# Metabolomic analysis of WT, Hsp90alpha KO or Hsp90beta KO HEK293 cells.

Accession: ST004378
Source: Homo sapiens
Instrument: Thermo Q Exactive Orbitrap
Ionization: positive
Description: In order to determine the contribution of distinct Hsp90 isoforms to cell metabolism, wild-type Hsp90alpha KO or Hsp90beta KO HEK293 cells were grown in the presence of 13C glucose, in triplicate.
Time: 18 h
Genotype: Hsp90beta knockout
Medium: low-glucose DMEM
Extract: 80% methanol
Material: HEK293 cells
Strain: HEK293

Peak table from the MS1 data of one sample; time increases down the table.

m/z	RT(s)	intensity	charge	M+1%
687.109	1028	1.6e5	1	28
388.022	1028	1.4e5	-	-
660.172	1028	1.1e5	1	35
276.071	1028	1.0e5	-	-
194.045	1028	9.2e4	-	-
102.125	1028	4.8e4	-	-
138.086	1028	3.9e4	-	-
709.092	1028	3.2e4	-	-
807.068	1028	3.0e4	-	-
535.077	1028	2.7e4	-	-
406.055	1029	7.2e4	1	25
118.123	1029	6.8e4	-	-
158.037	1029	6.6e4	-	-
188.176	1029	5.7e4	-	-
428.037	1029	5.5e4	-	-
258.061	1029	5.4e4	-	-
583.977	1029	4.1e4	-	-
401.050	1029	3.7e4	-	-
169.097	1029	2.9e4	-	-
133.076	1029	2.8e4	-	-
465.993	1029	2.8e4	-	-
142.123	1030	8.1e4	-	-
195.123	1030	6.0e4	-	-
217.107	1030	4.4e4	-	-
142.050	1030	3.4e4	-	-
555.146	1030	3.1e4	-	-
543.984	1030	3.1e4	-	-
563.970	1030	2.8e4	-	-
151.096	1031	1.4e5	-	-
227.060	1033	2.0e5	-	-
109.076	1033	3.2e4	-	-
507.981	1033	3.1e4	-	-
211.096	1033	3.0e4	-	-
234.133	1034	3.6e4	-	-
304.248	1034	3.3e4	-	-
168.123	1035	6.5e4	-	-
74.060	1037	2.5e5	-	-
89.071	1037	1.7e5	-	-
109.084	1039	7.6e4	-	-
297.916	1040	2.8e4	-	-
131.162	1042	3.2e5	-	-
141.091	1042	2.7e4	-	-
110.060	1043	5.9e4	-	-
236.113	1043	4.5e4	-	-
301.967	1043	3.4e4	-	-
186.034	1044	2.3e5	-	-
222.005	1044	6.3e4	-	-
124.076	1044	4.9e4	-	-
135.101	1044	4.1e4	-	-
360.883	1044	3.2e4	-	-
131.118	1046	2.0e5	-	-
195.977	1046	1.2e5	-	-
116.143	1046	6.5e4	-	-
139.087	1046	6.1e4	-	-
206.027	1046	3.1e4	-	-
145.133	1046	3.1e4	-	-
262.907	1047	2.8e5	-	-
203.061	1047	7.9e4	-	-
382.865	1047	6.2e4	-	-
186.912	1047	4.7e4	-	-
204.922	1047	3.9e4	-	-
94.065	1047	2.8e4	-	-
243.983	1047	2.8e4	-	-
104.992	1048	8.0e4	-	-
244.896	1048	5.1e4	-	-
263.146	1048	4.6e4	-	-
102.132	1048	4.5e4	-	-
168.946	1048	4.0e4	-	-
247.004	1048	3.4e4	-	-
160.097	1048	3.3e4	-	-
85.076	1051	8.0e4	-	-
81.045	1084	2.8e4	-	-
102.055	1085	3.3e4	-	-
98.071	1090	1.8e5	-	-
135.079	1090	2.8e4	-	-
137.082	1091	4.4e4	-	-
135.079	1094	3.8e4	-	-
102.055	1095	2.1e5	1	4
123.079	1095	1.5e5	1	8
85.076	1095	9.7e4	-	-
178.109	1095	7.7e4	-	-
145.097	1095	7.6e4	-	-
149.082	1095	7.3e4	-	-
161.082	1095	7.2e4	-	-
102.128	1095	6.9e4	-	-
87.092	1095	5.9e4	-	-
99.079	1095	4.3e4	-	-
82.053	1095	3.9e4	-	-
104.034	1095	3.4e4	-	-
100.063	1095	3.4e4	-	-
166.109	1095	2.7e4	-	-
154.990	1099	3.2e4	-	-
117.066	1101	4.5e4	-	-
195.005	1102	2.8e4	-	-
155.974	1103	3.1e5	1	5
173.985	1103	7.9e4	-	-
104.034	1109	1.3e5	-	-
135.079	1109	3.0e4	-	-
139.050	1112	2.9e4	-	-
133.061	1116	9.2e4	-	-
